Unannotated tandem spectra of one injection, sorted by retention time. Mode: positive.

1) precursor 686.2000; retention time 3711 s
++++ [> 60 %]: 357.067; 359.029; 361.026
+++ [25–60 %]: 149.045; 221.084; 225.043; 239.095; 285.009; 341.018; 342.018; 343.016; 355.070; 356.070; 360.029; 431.087
++ [5–25 %]: 167.055; 222.085; 223.079; 226.043; 227.039; 281.051; 287.007; 299.062; 301.059; 402.983; 429.089; 430.089; 477.001

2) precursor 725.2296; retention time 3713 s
++++ [> 60 %]: 364.285; 681.605; 706.774; 707.753
+++ [25–60 %]: 666.677; 682.629
++ [5–25 %]: 361.430; 362.413; 365.332; 386.278; 390.417; 425.396; 451.446; 459.358; 468.496; 515.511; 551.657; 577.679; 579.844; 583.731; 627.663; 669.614; 689.920; 708.732
+ [≤ 5 %]: 391.344; 561.705; 578.735; 601.946

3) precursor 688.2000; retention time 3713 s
++++ [> 60 %]: 357.067; 361.026
+++ [25–60 %]: 149.045; 221.084; 223.080; 225.043; 343.015; 358.067; 359.032; 360.029; 362.026; 363.023; 431.086
++ [5–25 %]: 151.042; 222.084; 226.043; 227.039; 239.094; 241.091; 287.007; 301.059; 342.018; 344.016; 345.014; 355.069; 356.070; 432.087; 433.085

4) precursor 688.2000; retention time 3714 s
++++ [> 60 %]: 431.148; 432.152; 433.136
+++ [25–60 %]: 430.186
++ [5–25 %]: 341.067; 342.074; 343.070; 344.062; 345.052; 355.116; 356.117; 357.138; 358.119; 359.106; 429.168
+ [≤ 5 %]: 221.119; 223.098; 283.063; 447.217; 448.174; 449.169; 655.274; 669.690; 670.925

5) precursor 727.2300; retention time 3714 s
++++ [> 60 %]: 364.258
+++ [25–60 %]: 363.322; 390.292
++ [5–25 %]: 365.238; 391.302; 683.704; 708.663; 709.644
+ [≤ 5 %]: 266.335; 337.326; 388.285; 392.369; 475.434; 586.707; 628.727; 629.747; 667.689; 668.624; 669.734; 684.674

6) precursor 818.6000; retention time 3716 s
++++ [> 60 %]: 633.705
+++ [25–60 %]: 184.039
++ [5–25 %]: 185.030; 800.885
+ [≤ 5 %]: 186.051; 631.724; 632.703; 634.664; 677.771

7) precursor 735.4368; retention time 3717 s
++++ [> 60 %]: 379.354
+++ [25–60 %]: 184.026; 361.391; 718.292
++ [5–25 %]: 321.994; 637.669; 716.883
+ [≤ 5 %]: 185.047; 593.633; 615.693

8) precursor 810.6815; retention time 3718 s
++++ [> 60 %]: 184.073
+++ [25–60 %]: 627.590
++ [5–25 %]: 146.982; 207.998; 264.268; 605.548; 751.586
+ [≤ 5 %]: 252.268; 626.586

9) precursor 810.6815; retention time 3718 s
++++ [> 60 %]: 751.646
+++ [25–60 %]: 630.679; 792.760
++ [5–25 %]: 183.992; 627.641; 648.797; 669.714; 750.858
+ [≤ 5 %]: 618.738; 632.853; 752.529; 793.631

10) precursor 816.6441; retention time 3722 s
++++ [> 60 %]: 184.089
+++ [25–60 %]: 632.683
++ [5–25 %]: 185.052; 631.765; 655.759; 799.793
+ [≤ 5 %]: 186.111; 654.768

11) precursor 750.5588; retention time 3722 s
++++ [> 60 %]: 184.073
++ [5–25 %]: 120.966; 164.008; 185.077; 186.078; 361.273; 609.512; 626.583; 707.497
+ [≤ 5 %]: 93.070; 95.086; 107.086; 109.102; 121.101; 124.999; 145.997; 146.982; 292.301; 294.316; 305.285; 390.279; 441.238; 587.538; 609.589; 750.564

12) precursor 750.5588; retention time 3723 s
++++ [> 60 %]: 707.659
+++ [25–60 %]: 184.030; 390.297; 609.736; 626.687; 732.655
++ [5–25 %]: 184.972; 361.404; 412.373; 608.777; 663.473; 706.657; 731.985; 733.730
+ [≤ 5 %]: 364.266; 388.380; 391.352; 451.199; 479.455; 587.724; 603.641; 607.759; 627.778; 649.669; 652.787; 690.658; 692.739; 714.523

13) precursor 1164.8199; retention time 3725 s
++++ [> 60 %]: 1146.927
+++ [25–60 %]: 605.862; 677.673; 986.803; 1002.979; 1020.342; 1076.138
++ [5–25 %]: 323.117; 394.338; 527.612; 551.364; 583.621; 593.762; 627.784; 650.707; 658.877; 668.807; 769.970; 866.819; 984.983; 1000.891; 1001.754; 1088.935; 1129.066; 1132.919; 1135.415; 1148.380; 1150.113

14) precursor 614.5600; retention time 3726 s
++++ [> 60 %]: 264.268
+++ [25–60 %]: 265.272; 292.300
++ [5–25 %]: 95.085; 133.086; 250.252; 252.267; 262.253; 266.285; 282.279; 357.067; 378.374; 483.532; 596.581
+ [≤ 5 %]: 97.101; 109.101; 121.101; 123.117; 132.139; 135.118; 210.910; 227.201; 280.262; 316.932; 349.347; 355.283; 359.064; 469.517

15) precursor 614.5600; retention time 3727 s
++++ [> 60 %]: 579.630; 596.671; 597.612
+++ [25–60 %]: 314.353; 340.324; 341.313
++ [5–25 %]: 264.256; 265.288; 266.268; 292.287; 313.289; 315.296; 339.303; 355.251; 357.116; 483.669; 578.722; 595.628
+ [≤ 5 %]: 262.317; 358.198; 359.202; 415.335; 469.567; 482.742; 577.737; 598.423

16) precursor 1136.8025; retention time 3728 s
++++ [> 60 %]: 649.874; 650.728
+++ [25–60 %]: 630.798; 631.797; 632.790; 648.747; 974.433
++ [5–25 %]: 266.226; 565.551; 604.711; 620.694; 633.688; 634.872; 794.980; 810.765; 812.843; 824.051; 975.134; 1119.012; 1119.937
+ [≤ 5 %]: 532.371; 707.337; 749.830; 784.657; 971.713; 994.997; 1043.164; 1102.171

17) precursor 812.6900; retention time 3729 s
++++ [> 60 %]: 671.705
+++ [25–60 %]: 184.048; 753.775; 794.781
++ [5–25 %]: 208.004; 605.673; 627.710; 714.680; 725.648; 752.795; 754.966
+ [≤ 5 %]: 548.520; 632.771; 672.636; 715.859; 770.513; 790.700; 795.764

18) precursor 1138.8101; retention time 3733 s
++++ [> 60 %]: 1120.957
+++ [25–60 %]: 536.488; 650.820; 651.862; 757.750; 770.711; 782.102; 802.948; 976.955; 1019.803
++ [5–25 %]: 304.233; 370.849; 552.575; 631.287; 652.811; 734.484; 785.888; 858.905; 1013.007; 1041.160; 1054.534; 1079.124; 1081.155; 1094.243; 1104.618; 1107.497; 1118.416; 1121.790

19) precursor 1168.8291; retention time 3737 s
++++ [> 60 %]: 682.978; 1006.876; 1088.296; 1150.958
++ [5–25 %]: 480.571; 535.633; 582.637; 587.904; 601.006; 632.615; 658.862; 664.773; 667.536; 706.851; 775.859; 800.724; 840.941; 844.963; 986.130; 1005.870; 1007.822; 1012.764; 1067.049; 1095.722; 1109.180; 1118.040; 1125.646; 1151.933

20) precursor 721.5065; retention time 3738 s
++++ [> 60 %]: 184.053
+++ [25–60 %]: 580.741; 703.732
++ [5–25 %]: 185.110; 579.681; 661.668; 678.601; 685.685; 702.748; 704.675
+ [≤ 5 %]: 339.400; 365.377; 438.454; 464.503; 483.460; 537.565; 606.721; 623.703; 643.666; 660.705; 663.836; 664.652; 665.855; 675.872; 677.653; 684.899; 686.871

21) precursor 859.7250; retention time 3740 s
++++ [> 60 %]: 184.014
++ [5–25 %]: 674.736; 841.820
+ [≤ 5 %]: 801.765

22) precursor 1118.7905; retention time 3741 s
++++ [> 60 %]: 614.736; 632.734
+++ [25–60 %]: 264.315; 956.854
++ [5–25 %]: 616.756; 794.809
+ [≤ 5 %]: 368.441; 602.747; 615.449; 957.636

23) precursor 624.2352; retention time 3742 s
++++ [> 60 %]: 221.084; 225.043
+++ [25–60 %]: 149.045; 239.095; 295.103; 299.062
++ [5–25 %]: 167.055; 281.051; 313.114; 355.070; 369.122
+ [≤ 5 %]: 207.032; 209.011; 227.022; 341.018; 359.029

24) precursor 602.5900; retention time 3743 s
++++ [> 60 %]: 264.309; 584.686
++ [5–25 %]: 282.319; 572.645
+ [≤ 5 %]: 252.299; 265.294; 338.406; 380.407

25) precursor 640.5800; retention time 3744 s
++++ [> 60 %]: 264.268; 468.477
+++ [25–60 %]: 296.331
++ [5–25 %]: 144.138; 282.279; 283.263; 292.300; 299.319; 311.294; 352.393; 464.519; 482.492; 496.508; 510.524; 524.539; 538.554; 552.570; 622.659
+ [≤ 5 %]: 228.232; 242.248; 256.264; 265.266; 284.293; 384.382; 436.485; 438.465; 450.504; 584.426

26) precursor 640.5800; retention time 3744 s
++++ [> 60 %]: 605.641; 622.747; 623.634
+++ [25–60 %]: 264.256; 339.324; 340.299; 341.377; 468.539
++ [5–25 %]: 283.280; 292.324; 296.354; 311.389; 496.605; 510.651; 524.716; 538.593; 603.701; 604.740; 621.752
+ [≤ 5 %]: 282.281; 284.304; 312.339; 438.448; 450.681; 464.568; 469.278; 552.771; 606.512

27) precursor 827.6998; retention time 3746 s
++++ [> 60 %]: 184.041
++ [5–25 %]: 686.742; 809.773

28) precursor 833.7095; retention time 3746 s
++++ [> 60 %]: 184.002
++ [5–25 %]: 815.778
+ [≤ 5 %]: 648.725

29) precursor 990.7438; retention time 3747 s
++++ [> 60 %]: 547.600; 972.893
+++ [25–60 %]: 932.958; 974.006
++ [5–25 %]: 228.226; 306.141; 420.448; 437.511; 560.656; 594.783; 595.686; 603.653; 614.550; 628.692; 637.525; 648.892; 666.876; 687.439; 718.817; 806.292; 833.118; 864.321; 901.145; 905.034; 909.139; 929.624; 930.683; 972.036

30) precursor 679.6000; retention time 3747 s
++++ [> 60 %]: 567.349
+++ [25–60 %]: 566.347
++ [5–25 %]: 384.145; 440.207; 441.208; 510.284; 511.287; 623.410; 679.600
+ [≤ 5 %]: 383.135; 385.149; 439.204; 565.346; 622.414

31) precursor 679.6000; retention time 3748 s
++++ [> 60 %]: 623.515
++ [5–25 %]: 567.448; 622.584
+ [≤ 5 %]: 566.425; 621.629; 624.433; 661.782; 662.557

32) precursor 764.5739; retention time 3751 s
++++ [> 60 %]: 294.315
++ [5–25 %]: 102.128; 184.073; 185.076; 266.284
+ [≤ 5 %]: 146.982; 186.077; 292.300; 640.598

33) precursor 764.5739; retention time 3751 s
++++ [> 60 %]: 294.289; 640.750
++ [5–25 %]: 184.092; 266.334; 465.438; 579.677; 603.678; 665.675; 721.668; 745.879; 746.741; 747.704
+ [≤ 5 %]: 185.080; 292.275; 295.343; 448.362; 467.429; 578.635; 641.555; 663.442; 664.577; 666.794; 677.589; 688.677; 705.735; 706.732; 720.824

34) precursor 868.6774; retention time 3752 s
++++ [> 60 %]: 184.060
+++ [25–60 %]: 683.708
++ [5–25 %]: 661.806; 809.831
+ [≤ 5 %]: 207.954; 770.887; 781.710; 808.781; 850.995

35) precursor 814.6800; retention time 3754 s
++++ [> 60 %]: 184.055
++ [5–25 %]: 185.004; 629.658; 796.804

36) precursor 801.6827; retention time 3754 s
++++ [> 60 %]: 184.018
+++ [25–60 %]: 661.707; 784.793
++ [5–25 %]: 185.013
+ [≤ 5 %]: 659.756; 660.709

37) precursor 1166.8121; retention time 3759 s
++++ [> 60 %]: 1047.625; 1148.796
+++ [25–60 %]: 564.443; 680.882; 803.892
++ [5–25 %]: 317.055; 336.931; 536.597; 579.551; 582.323; 662.787; 679.950; 719.747; 748.775; 796.833; 834.671; 835.760; 850.791; 895.550; 898.609; 910.875; 1004.883; 1077.353; 1082.105; 1107.976; 1123.236; 1149.433; 1150.150

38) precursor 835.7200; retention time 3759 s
++++ [> 60 %]: 184.073
++ [5–25 %]: 185.077; 186.078; 652.599
+ [≤ 5 %]: 125.000; 146.982; 776.593

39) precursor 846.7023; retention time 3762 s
++++ [> 60 %]: 184.073
++ [5–25 %]: 185.077; 186.078; 661.609; 705.576
+ [≤ 5 %]: 95.086; 106.879; 124.999; 143.063; 145.988; 176.163; 217.948; 271.145; 328.722; 382.390; 390.760; 399.205; 474.740; 526.663; 660.567; 666.646; 685.552; 824.948

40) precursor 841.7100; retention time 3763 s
++++ [> 60 %]: 183.999
++ [5–25 %]: 656.619; 782.679; 783.673; 823.796
+ [≤ 5 %]: 185.045; 456.053; 790.624

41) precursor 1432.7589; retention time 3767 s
++++ [> 60 %]: 1067.967; 1229.153; 1414.623
+++ [25–60 %]: 715.228; 826.712; 827.873; 951.763; 1076.654; 1107.901; 1160.969; 1230.175; 1300.803; 1374.434; 1415.376
++ [5–25 %]: 745.287; 778.198; 788.800; 841.949; 872.423; 893.797; 1050.021; 1068.889; 1082.154; 1313.529; 1357.499; 1373.337; 1387.331; 1416.041

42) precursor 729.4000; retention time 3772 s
++++ [> 60 %]: 390.325
+++ [25–60 %]: 352.383; 353.397; 391.298; 710.673; 711.652; 712.449
++ [5–25 %]: 334.381; 335.377; 339.370; 340.379; 341.990; 343.173; 354.438; 364.262; 365.383; 392.363
+ [≤ 5 %]: 333.303; 337.409; 338.355; 341.150; 350.742; 366.401; 393.384; 669.682

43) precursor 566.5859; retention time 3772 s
++++ [> 60 %]: 267.296
++ [5–25 %]: 267.954; 548.686
+ [≤ 5 %]: 239.280; 295.328; 310.358

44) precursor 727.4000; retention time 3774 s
++++ [> 60 %]: 351.348; 710.267
+++ [25–60 %]: 352.349; 353.361
++ [5–25 %]: 333.366; 334.352; 341.058; 342.001; 708.770
+ [≤ 5 %]: 340.041; 364.394

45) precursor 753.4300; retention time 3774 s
++++ [> 60 %]: 390.221; 391.256; 709.584; 710.558
+++ [25–60 %]: 363.375; 364.380; 735.716
++ [5–25 %]: 365.432; 392.371; 393.394; 414.401; 415.412; 453.376; 480.513; 578.707; 590.597; 612.663; 628.703; 629.734; 655.649; 693.500; 694.738; 734.815; 736.560
+ [≤ 5 %]: 164.066; 454.394; 611.652; 696.775

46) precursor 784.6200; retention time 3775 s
++++ [> 60 %]: 643.725
+++ [25–60 %]: 392.386; 393.355
++ [5–25 %]: 391.419; 394.334; 766.734
+ [≤ 5 %]: 184.077; 483.424; 765.762

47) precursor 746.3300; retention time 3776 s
++++ [> 60 %]: 605.641
+++ [25–60 %]: 184.082
++ [5–25 %]: 604.751
+ [≤ 5 %]: 727.841; 728.752

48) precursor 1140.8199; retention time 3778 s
++++ [> 60 %]: 1123.008
+++ [25–60 %]: 534.024; 654.206; 860.449
++ [5–25 %]: 399.345; 498.432; 519.688; 529.116; 552.348; 588.449; 619.832; 746.867; 760.692; 772.685; 783.814; 815.859; 823.804; 834.943; 915.869; 940.221; 958.019; 967.253; 977.940; 993.378; 1055.818; 1083.018; 1122.303; 1131.726

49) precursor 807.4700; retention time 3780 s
++++ [> 60 %]: 627.730
+++ [25–60 %]: 264.250; 626.706; 645.744; 764.681
++ [5–25 %]: 265.242; 292.355; 628.746; 629.734; 644.723; 666.701; 748.728; 763.661; 789.519
+ [≤ 5 %]: 278.256; 293.275; 615.729; 683.707; 684.693

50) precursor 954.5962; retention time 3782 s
++++ [> 60 %]: 894.850; 936.876
+++ [25–60 %]: 847.751; 859.566; 936.110
++ [5–25 %]: 264.255; 429.274; 533.399; 603.897; 614.824; 615.463; 630.727; 651.542; 653.448; 671.611; 741.594; 760.700; 853.943; 867.899; 891.874; 894.061; 897.765; 907.826; 908.824; 918.786; 919.933; 926.933; 937.976

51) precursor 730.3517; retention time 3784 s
++++ [> 60 %]: 392.349
+++ [25–60 %]: 393.336
++ [5–25 %]: 184.064; 339.346; 340.310; 364.305; 365.292; 367.381; 712.714; 713.763
+ [≤ 5 %]: 390.394; 391.403; 394.254

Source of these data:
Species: Homo sapiens
Instrument: LTQ Orbitrap Velos
Study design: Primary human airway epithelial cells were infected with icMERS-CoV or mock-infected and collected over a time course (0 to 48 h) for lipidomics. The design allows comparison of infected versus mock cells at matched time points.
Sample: extract: MPLEx chloroform/methanol, organic phase; treatment: mock infection; time: 36 h; material: primary human airway epithelial cells; method: lipidomics, positive mode, LTQ Orbitrap Velos, HSS T3 column
Data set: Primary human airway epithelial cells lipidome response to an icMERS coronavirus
